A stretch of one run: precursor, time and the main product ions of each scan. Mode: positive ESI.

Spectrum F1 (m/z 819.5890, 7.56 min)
87.0452[43]
115.0768[41]
172.0990[44]
233.1768[37]
295.1355[142]
296.1373[70]
363.1986[137]
369.2816[40]
463.2865[56]
517.4055[39]
531.3538[74]
557.3710[36]
567.3881[42]
583.3845[64]
635.4499[41]
650.7925[37]
651.4440[42]
719.5126[49]
753.4616[157]
801.5810[335]
802.5800[291]
819.5885[999]

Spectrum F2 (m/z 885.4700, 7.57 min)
184.0749[30]
270.9905[169]
289.0009[33]
303.7147[27]
323.1999[29]
325.2164[50]
329.0278[292]
475.2203[92]
533.2632[57]
547.2455[232]
548.2489[107]
549.2598[42]
593.2786[54]
594.2883[37]
605.2358[402]
606.2541[144]
607.1609[38]
607.2518[643]
608.2581[329]
609.2679[41]
854.9113[32]
885.4760[999]

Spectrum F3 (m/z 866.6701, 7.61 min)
184.0746[11]
370.1018[7]
500.3263[27]
641.5171[13]
678.9280[7]
866.6689[999]

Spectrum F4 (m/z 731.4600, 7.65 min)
79.0557[92]
81.0705[216]
93.0713[105]
95.0870[165]
109.1025[69]
121.1027[84]
134.9819[999]
135.1184[41]
184.0765[76]
597.5005[92]
603.5484[102]
619.4698[782]
620.4736[383]
621.4836[223]

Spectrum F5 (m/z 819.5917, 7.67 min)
92.0124[42]
95.0871[52]
123.0685[44]
158.0824[53]
295.1341[50]
311.2982[95]
515.3211[79]
728.4329[48]
753.4449[426]
801.5887[214]
802.5905[166]
819.5913[999]

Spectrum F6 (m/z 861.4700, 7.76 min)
81.0713[76]
86.0978[77]
90.9771[120]
95.0869[70]
146.9837[109]
158.9641[109]
184.0734[199]
198.9765[120]
226.9512[143]
270.9864[138]
301.2124[98]
329.0275[234]
375.2513[307]
583.2532[382]
584.2681[71]
601.5204[95]
605.2351[311]
606.2506[78]
635.4645[999]
636.4677[469]
637.4770[390]
861.4756[942]

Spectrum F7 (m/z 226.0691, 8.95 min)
86.0614[106]
90.9781[458]
128.9522[52]
155.9758[51]
158.0811[999]
159.0868[106]
160.0976[40]
163.9426[161]
165.0439[48]
170.0830[56]
181.9533[114]
186.9577[49]
203.9411[114]
208.0629[101]

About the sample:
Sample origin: Zea mays
Instrument: Q-Exactive
Health: infected
Method: Q-Exactive LC-MS/MS
Title: 3D-Maize I
